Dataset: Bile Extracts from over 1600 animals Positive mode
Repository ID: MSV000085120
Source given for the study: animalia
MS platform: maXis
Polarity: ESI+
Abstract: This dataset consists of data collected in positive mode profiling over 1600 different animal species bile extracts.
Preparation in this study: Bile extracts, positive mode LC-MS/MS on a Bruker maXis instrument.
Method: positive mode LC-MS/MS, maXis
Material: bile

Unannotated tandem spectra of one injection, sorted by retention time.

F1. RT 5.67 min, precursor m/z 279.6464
184.0720	999
240.1019	530
124.9960	398
181.0260	334
216.9805	247
228.9735	185
185.0790	139
258.0369	126
117.0732	120
166.0568	119
198.9663	111
254.9963	108
246.9883	104
241.1045	103
244.0207	99
240.0643	95
210.9645	90
216.9221	88

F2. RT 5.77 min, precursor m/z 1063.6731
520.3383	999
544.3377	925
184.0731	511
545.3418	303
104.1063	292
521.3422	292
542.3212	262
566.3173	114
518.3210	103
1063.6696	97
483.2428	92
543.3244	61
502.3291	60
526.3257	55
507.2487	55
546.3417	55
567.3239	47
522.3494	42

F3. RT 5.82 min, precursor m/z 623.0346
540.0063	999
623.0316	955
477.9912	420
184.0726	362
558.0183	347
475.9898	232
393.9666	210
413.9806	189
331.9546	165
415.9702	142
455.9892	138
541.0123	125
351.9551	101
457.9850	95
478.9856	90
289.9415	76
353.9549	70
333.9488	58

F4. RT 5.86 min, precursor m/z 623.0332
623.0321	999
540.0053	996
184.0722	487
477.9871	406
558.0182	352
475.9928	335
393.9671	254
455.9878	231
415.9711	202
413.9735	197
541.0104	135
351.9575	131
331.9518	116
289.9386	98
411.9816	77
395.9628	65
457.9774	64
496.0020	61

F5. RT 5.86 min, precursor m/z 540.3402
184.0730	999
483.2451	406
104.1075	240
146.9809	235
481.2735	137
484.2443	62
337.2606	55
482.2621	42
124.9964	41

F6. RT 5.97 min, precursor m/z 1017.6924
184.0731	999
496.3405	501
518.3212	270
104.1067	249
522.3602	196
497.3404	177
544.3325	121
519.3259	116
459.2481	115
520.3392	103
185.0761	82
523.3655	74
522.3158	68
519.2868	55
483.2372	48
568.3411	48
545.3593	44
485.2648	41

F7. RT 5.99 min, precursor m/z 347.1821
347.1812	999
184.0720	397
303.1896	95
329.0794	75
95.0829	70
107.0888	62
240.1038	58
184.0415	57
271.0616	55
170.1113	50
152.0464	49
159.1086	49
310.2965	48

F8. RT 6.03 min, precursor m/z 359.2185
359.2155	999
184.0748	428
315.2167	187
193.1337	73
341.1985	61
340.3471	59
193.0870	55
149.0755	54
139.0493	53
110.0721	45
228.1606	44
210.9684	43
104.1045	42
357.2044	40

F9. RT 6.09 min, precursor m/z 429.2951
184.0729	999
429.2934	683
185.0759	111
125.0003	88
384.2841	48
95.0869	43

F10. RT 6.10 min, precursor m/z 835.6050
429.2955	999
184.0739	638
430.2985	246
185.0757	48
431.3089	42

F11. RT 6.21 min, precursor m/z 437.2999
184.0740	999
437.3004	364
185.0745	65
163.0129	42

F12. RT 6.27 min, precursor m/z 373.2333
373.2325	999
184.0751	153
341.2107	134
342.2040	51
371.2176	50
355.1950	35
193.0946	32
341.1596	31
125.0023	29
247.0243	29
355.2271	29
185.0646	27
208.0640	27
107.0910	25
133.0558	25
159.1192	24
297.2051	22
110.1044	22

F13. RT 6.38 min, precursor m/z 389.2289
389.2281	999
184.0732	336
149.0236	244
161.1295	81
121.1001	66
223.0730	58
125.0028	57
195.1384	50
215.1831	50
135.1236	48
371.3175	48
185.0722	47
240.1427	46
137.1292	42
245.0579	42
147.1225	41
193.1260	40
230.0826	39

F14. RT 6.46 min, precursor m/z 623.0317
184.0732	999
623.0311	196
540.0056	177
477.9870	87
558.0130	78
185.0758	64
475.9938	53
393.9664	46

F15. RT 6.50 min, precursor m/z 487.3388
487.3407	999
184.0715	364
125.0047	27
169.0761	20
185.0700	20
184.0079	19
182.1319	19
199.1454	17
206.0562	16
183.1165	16
258.1129	15

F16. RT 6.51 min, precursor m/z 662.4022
184.0734	999
477.3156	310
479.3303	180
601.3084	152
660.3865	89
478.3190	87
146.9818	84
602.3154	68
367.2818	62
603.3069	54
480.3358	53
662.3962	48

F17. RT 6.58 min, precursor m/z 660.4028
184.0728	999
475.3365	159
477.3174	116
599.3255	82
476.3407	73
146.9815	73
185.0773	54
601.3087	48

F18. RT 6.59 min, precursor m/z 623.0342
540.0054	999
184.0720	915
623.0349	904
558.0173	374
393.9714	306
477.9837	304
475.9932	295
455.9841	281
331.9547	156
351.9596	141
413.9738	127
415.9632	125
541.0058	123
290.9245	105
287.9450	104
289.9445	100
395.9696	89
457.9863	86

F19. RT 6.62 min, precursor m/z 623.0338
540.0062	999
184.0731	885
623.0312	743
477.9868	418
558.0116	335
475.9917	261
393.9705	253
455.9857	201
415.9689	157
413.9726	152
331.9460	144
541.0052	121
457.9836	105
311.9477	98
351.9506	90
290.9221	66
353.9528	62
329.9423	62

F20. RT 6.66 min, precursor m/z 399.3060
399.3058	999
184.0738	260
124.9982	34
274.2015	33
339.2231	29
337.2092	27
185.0718	23
357.2241	23
163.0170	21
95.0857	20
166.0254	20
331.2068	18
317.1786	17
319.1877	15
209.0742	14
337.1714	13
335.1883	13
196.9482	13

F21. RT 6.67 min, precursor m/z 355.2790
355.2808	999
184.0700	141
265.2752	86
266.2857	45
336.2979	45
264.2448	44
120.0412	41
124.9993	38
293.9833	34
103.0430	33
257.2896	32
184.9913	32

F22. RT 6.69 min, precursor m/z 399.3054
399.3053	999
184.0736	334
274.2127	54
185.0766	40
337.2022	33
319.1788	24
338.1950	19
292.2266	19
339.2108	19
335.1852	16
104.1035	16
275.2131	15
163.0146	14

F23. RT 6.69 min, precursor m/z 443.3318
443.3318	999
184.0713	347
185.0806	38
119.0906	26
124.9974	25
184.0340	21
201.1248	17
95.0980	17
159.1128	15
116.9915	15
211.1412	15

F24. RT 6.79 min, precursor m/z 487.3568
487.3585	999
184.0728	434
124.9979	37
185.0763	22
137.0508	19
318.1737	19
478.3051	18
137.0351	17

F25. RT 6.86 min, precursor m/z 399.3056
399.3051	999
184.0742	203
185.0795	21
337.1967	16
161.0893	13
339.2188	13
337.2256	12
358.2331	11
319.1927	11
107.0840	11
121.1004	10
216.9835	10
329.2112	10
361.2160	8
179.1375	8

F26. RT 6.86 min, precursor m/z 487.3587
487.3594	999
184.0727	347
185.0793	32
153.0429	31
124.9994	23
305.1526	21
188.1277	15

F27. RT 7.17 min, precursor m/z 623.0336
540.0070	999
623.0322	873
184.0728	607
477.9900	462
558.0192	420
475.9929	282
455.9880	252
393.9681	231
413.9806	162
415.9734	154
351.9563	152
331.9504	133
541.0088	116
287.9434	86
457.9757	83
291.9394	76
290.9243	75
289.9296	74

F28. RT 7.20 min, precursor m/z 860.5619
184.0731	999
675.5126	285
677.4941	260
801.4890	230
799.5039	188
860.5662	156
858.5762	112
676.5175	102
678.4979	101
800.5230	87
802.4956	70
185.0781	64
673.5258	48
659.4678	44
805.4634	43

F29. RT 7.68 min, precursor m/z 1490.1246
184.0731	999
732.5528	614
758.5696	518
1490.1174	468
733.5580	243
759.5712	229
734.5646	129
760.5834	117
185.0798	66
746.5712	44
780.5475	44

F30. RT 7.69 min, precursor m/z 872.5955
184.0728	999
689.5303	432
813.5204	341
872.6011	226
690.5266	218
814.5334	151
146.9838	68
185.0761	68
815.5174	52
691.5313	49

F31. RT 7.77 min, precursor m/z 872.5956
184.0732	999
689.5322	392
813.5200	205
872.6032	194
690.5290	154
687.5143	123
811.5125	96
688.5230	83
870.5872	74
814.5422	69
185.0768	67
812.5173	55
691.5114	46
689.4277	41

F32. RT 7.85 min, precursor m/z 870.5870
184.0728	999
687.5156	459
811.5085	307
870.5896	166
688.5222	158
812.4966	102
689.5351	100
813.5269	77
146.9821	45
185.0746	42
814.5329	40

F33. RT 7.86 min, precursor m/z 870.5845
184.0725	999
687.5158	684
811.5096	427
688.5145	292
870.5847	251
812.5185	198
689.5263	160
813.5196	129
685.5052	83
146.9765	69
689.4626	50
814.5329	50
809.4698	45

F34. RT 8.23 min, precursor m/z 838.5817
184.0726	999
655.5203	221
779.5210	173
146.9824	160
657.5031	128
656.5317	114
780.5198	98
781.5066	76
780.4772	72
658.5154	52
185.0784	46

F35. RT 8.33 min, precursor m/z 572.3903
572.3892	999
266.1374	398
400.2475	290
248.1290	286
460.2638	275
202.1224	235
512.3631	190
220.1323	120
175.1112	82
348.1420	82
249.1258	75
513.3760	68
461.2732	62
230.1174	60
267.1391	57
317.1697	51
401.2571	50
288.1193	47

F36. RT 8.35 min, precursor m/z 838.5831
184.0731	999
655.5250	622
779.5144	421
146.9818	343
838.5854	269
656.5203	245
780.5208	210
185.0769	92
657.5128	79
781.5111	76
768.5489	57
655.3530	44
164.9955	40

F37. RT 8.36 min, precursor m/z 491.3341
491.3308	999
379.2055	308
184.0707	109
380.2133	102
379.1564	74
179.1085	69
296.2228	52

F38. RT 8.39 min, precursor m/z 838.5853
184.0732	999
655.5216	982
779.5181	732
656.5309	428
838.5927	418
146.9804	382
780.5200	354
657.5280	121
601.5157	103
781.4938	103
781.5343	81
655.3738	76
768.5672	69
185.0717	59
808.5692	45

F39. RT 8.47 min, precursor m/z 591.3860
591.3847	999
213.0721	636
479.2563	276
481.2727	215
479.1938	187
480.2710	166
184.0772	150
533.3784	129
367.1441	118
185.0842	114
195.0615	111
534.4031	111
589.3906	92
139.0755	91
149.0474	76
368.1023	72
421.2518	69
285.1199	68

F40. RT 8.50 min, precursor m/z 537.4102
537.4114	999
255.1602	109
256.2716	27
284.2840	20
184.0736	19
200.9572	18
535.4031	15
282.2857	14

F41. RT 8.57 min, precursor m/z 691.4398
691.4426	999
251.0902	493
269.1000	492
688.4753	292
689.4724	228
631.4188	218
184.0788	154
205.0806	151
233.0799	136
632.4273	108
519.2880	105
325.1638	101
187.0788	95
689.4296	88
629.4446	77
270.1058	74
579.3254	74
215.0679	66

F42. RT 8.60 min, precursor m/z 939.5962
939.5997	999
806.5785	16
184.0719	16
146.9819	10
808.5942	9
661.4142	8
937.5737	7
808.5331	7
623.5052	6
807.5571	6
747.4954	6
780.5543	6
662.4160	5

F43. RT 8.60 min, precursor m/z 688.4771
688.4785	999
251.0915	552
269.1009	301
628.4498	241
308.1460	194
686.4620	176
233.0819	173
205.0870	171
631.4174	147
516.3362	112
325.1650	105
629.4553	85
579.3096	71
184.0737	65
576.3494	65
187.0789	60
234.1497	56
326.1644	50

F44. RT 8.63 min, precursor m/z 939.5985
939.6017	999
146.9818	53
623.5060	33
806.5806	33
749.5045	23
184.0724	21
806.5366	21
747.4848	19
802.5450	16
808.5906	14
794.5687	13
879.5687	12
625.4985	12
755.5674	12
780.5617	11
597.4856	11
807.5559	11
807.5944	10

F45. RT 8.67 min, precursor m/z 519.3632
519.3622	999
407.2369	469
408.2440	127
517.3770	88
409.2436	34
408.1950	28
295.1116	26
295.0908	26
463.3167	23
463.2909	22

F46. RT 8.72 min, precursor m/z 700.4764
700.4732	999
184.0722	861
320.1461	347
640.4636	239
274.1406	137
588.3553	123
528.3292	112
589.3534	96
641.4573	96
302.1337	80
228.1394	72
321.1541	69
246.1529	60
292.1532	53
529.3328	50
256.1373	50
416.2042	49
641.4122	47

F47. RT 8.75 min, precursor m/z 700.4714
700.4745	999
184.0737	957
320.1465	212
640.4484	178
528.3276	119
274.1458	116
641.4506	110
256.1328	106
588.3515	95
246.1515	53
185.0772	52
228.1417	51
416.1921	48
292.1624	47
302.1445	46
529.3272	44
321.1366	40
589.3546	39

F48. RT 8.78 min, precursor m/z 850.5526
782.5673	999
146.9823	934
723.4925	534
599.5013	458
783.5704	403
577.5182	264
724.4891	229
669.5064	217
600.5072	176
184.0715	144
780.5525	121
784.5701	101
597.4925	94
793.4962	87
578.5090	84
164.9894	72
721.4717	72
781.5540	67

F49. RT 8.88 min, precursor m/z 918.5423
782.5663	999
146.9809	669
783.5724	610
723.4987	545
599.4976	380
724.5037	243
600.5032	181
577.5046	131
780.5397	114
723.4020	108
784.5717	108
782.4362	86
578.5126	75
184.0789	75
783.4186	67
164.9962	65
188.0067	52
577.4561	51

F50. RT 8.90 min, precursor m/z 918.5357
782.5637	999
146.9820	882
723.4928	539
783.5640	458
599.4943	350
577.5192	172
724.4941	169
184.0693	145
164.9948	121
784.5855	110
600.4998	100
578.5166	92
783.4926	88
599.4351	75
784.5256	68
782.4198	64
780.5614	56
600.4433	53

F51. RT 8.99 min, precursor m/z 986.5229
782.5649	999
783.5710	378
146.9809	270
723.4895	210
724.4955	172
599.4924	146
724.4571	107
784.5670	94
600.5015	73
850.5493	73
184.0636	70
599.4478	64
578.5164	61
723.3825	56
780.5410	56
577.5047	52
781.5393	49

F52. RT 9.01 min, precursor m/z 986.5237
782.5649	999
783.5672	532
146.9799	319
723.4961	299
599.4967	270
724.4936	182
784.5602	149
600.4954	135
850.5650	102
780.5242	78
184.0724	77
782.4138	71
599.3869	68
577.5062	56
725.4996	55
164.9892	52
850.4643	48
785.5352	46

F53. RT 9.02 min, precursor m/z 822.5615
184.0734	999
639.4925	703
763.4871	388
146.9777	277
641.5153	269
640.4980	248
764.4847	143
765.5180	139
822.5540	123
641.4752	114
642.5172	110
185.0813	96
766.5077	85
164.9899	48
764.4139	47
323.1035	45
761.4480	45
697.4566	43

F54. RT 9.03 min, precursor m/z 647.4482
647.4477	999
535.3193	314
213.0756	105
536.3268	81
537.3331	80
211.0645	51
535.2435	41
423.1993	35
304.1493	30
589.3926	29
537.2914	26
188.0992	23
378.2112	21
477.3065	20
190.1230	19
423.1216	19
590.4490	19
589.4346	18

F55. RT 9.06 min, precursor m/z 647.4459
647.4483	999
535.3185	410
213.0773	218
423.1940	125
536.3372	123
537.3375	119
589.4394	115
211.0634	76
556.0428	64
537.2891	62
590.4467	57
251.0476	54
536.2533	44
590.4170	44
185.0610	42
262.1458	42
193.0471	38
184.0789	37

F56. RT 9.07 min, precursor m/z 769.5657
184.0726	999
146.9807	162
599.4962	61
723.4981	52
185.0763	51
577.5135	40

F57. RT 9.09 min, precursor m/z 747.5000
184.0723	999
747.5010	519
269.1024	364
251.0912	309
687.4871	140
744.5453	100
745.5352	94
575.3527	70
205.0805	66
185.0766	64
233.0867	58
688.4949	55
252.0958	47

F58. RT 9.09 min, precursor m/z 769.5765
184.0728	999
146.9815	162
769.5800	162
599.4982	58
723.4897	49
185.0768	44

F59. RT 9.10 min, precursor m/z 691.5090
691.5088	999
411.2700	99
689.4865	25
649.4598	21
650.4492	18
370.1570	17
387.2803	17
604.4064	14

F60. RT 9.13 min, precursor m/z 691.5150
691.5153	999
411.2680	175
369.2698	41

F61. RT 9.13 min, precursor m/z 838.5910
146.9816	999
655.5275	614
184.0715	560
782.5596	426
723.4896	392
779.5259	341
599.5002	324
838.5997	268
783.5743	197
656.5202	183
655.4273	151
651.5292	150
724.4942	138
780.5377	113
834.5922	106
652.5317	103
776.5178	99
657.5292	92

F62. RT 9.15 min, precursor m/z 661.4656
661.4620	999
225.0758	432
601.4415	204
549.3342	156
489.3195	117
207.0624	71
226.0725	65
437.2140	63
550.3230	55
602.4415	54
197.0818	54
179.0721	45
161.0604	39
377.1928	39
490.3210	39
243.0789	39
189.0576	25
489.2716	21

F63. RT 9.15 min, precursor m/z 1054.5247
782.5646	999
783.5739	496
599.5026	133
784.5745	124
782.4435	119
723.4771	118
184.0730	95
850.5507	84
724.4996	83
724.4389	69
146.9805	69
784.5112	66
725.5063	52
785.5838	51
851.5415	46
851.5781	43
852.5704	41

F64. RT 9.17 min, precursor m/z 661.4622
661.4635	999
225.0754	647
549.3357	220
601.4443	194
489.3130	130
207.0663	120
658.4946	92
602.4471	71
490.3145	71
377.1868	69
226.0764	69
179.0682	61
550.3435	51
243.0847	48
437.2057	47
189.0519	45
197.0817	42
161.0583	40

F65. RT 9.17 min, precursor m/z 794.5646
184.0712	999
794.5593	839
146.9824	670
782.5614	426
735.4893	333
783.5637	244
611.4990	228
723.4832	174
612.4957	139
589.5198	135
736.5003	128
625.5168	123
735.4327	119
750.5190	118
737.4847	115
749.4931	115
736.4685	102
599.5013	97

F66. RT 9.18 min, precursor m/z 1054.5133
782.5649	999
783.5665	596
723.4869	373
784.5690	178
146.9801	141
599.4907	117
782.4366	110
184.0770	107
724.4788	89
600.5099	79
780.5470	59
577.5132	53
725.4973	49
850.5260	43

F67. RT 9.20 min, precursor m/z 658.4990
658.4967	999
225.0753	756
546.3760	269
549.3342	247
207.0658	207
489.3131	180
601.4383	175
656.4862	102
547.3795	99
434.2485	95
243.0834	92
179.0682	65
377.1898	64
189.0534	62
544.3636	61
550.3430	59
197.0764	55
226.0747	54

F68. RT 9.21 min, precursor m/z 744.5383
184.0718	999
744.5331	811
251.0882	685
269.1022	335
233.0781	334
742.5236	293
308.1429	179
205.0810	173
687.4755	170
684.5078	120
632.4200	112
635.3860	111
688.4841	103
228.0884	89
185.0694	88
633.4178	88
223.0940	81
630.4103	78

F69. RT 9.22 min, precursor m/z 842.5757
842.5754	999
782.5622	285
346.1613	265
146.9825	223
783.5740	215
364.1716	142
599.4960	110
318.1676	108
300.1560	95
670.4276	80
784.5801	78
577.5170	73
723.4939	72
730.4657	69
184.0710	55
282.1483	52
656.5386	52
328.1519	51

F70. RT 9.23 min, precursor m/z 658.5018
225.0758	999
658.4996	888
601.4432	331
549.3388	297
656.4843	217
207.0629	203
489.3149	195
546.3749	187
243.0874	125
377.1972	104
179.0715	98
434.2558	94
437.2019	86
544.3522	79
161.0586	74
550.3328	71
602.4395	70
226.0742	53

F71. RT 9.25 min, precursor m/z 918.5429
782.5690	999
783.5729	479
146.9823	473
723.4921	392
599.5006	260
724.4966	225
784.5781	168
577.5210	113
600.5023	106
578.5211	63
782.4073	56

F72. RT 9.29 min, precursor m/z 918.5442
782.5686	999
723.4913	516
146.9823	493
783.5704	371
599.5002	263
724.4999	174
600.5040	161
577.5148	123
784.5745	115
578.5181	51
725.4831	50
164.9908	40

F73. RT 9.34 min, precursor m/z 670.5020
670.4973	999
558.3696	298
446.2466	210
559.3860	139
668.5013	70
667.4882	60
558.2795	41
334.1194	41
447.2631	36
667.3982	29
667.4407	29
428.2357	28
559.2897	28
201.2077	26
446.1731	25
311.2971	24
428.2108	23
163.1247	22

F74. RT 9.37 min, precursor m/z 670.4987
670.5021	999
667.5118	767
668.5166	373
667.4542	283
558.3729	273
559.3749	158
446.2506	135
411.2772	95
412.2813	82
311.2787	72
667.2767	67
560.3490	65
411.2443	55
559.4307	54
447.2686	48
158.9657	46
447.0943	46
284.2763	44
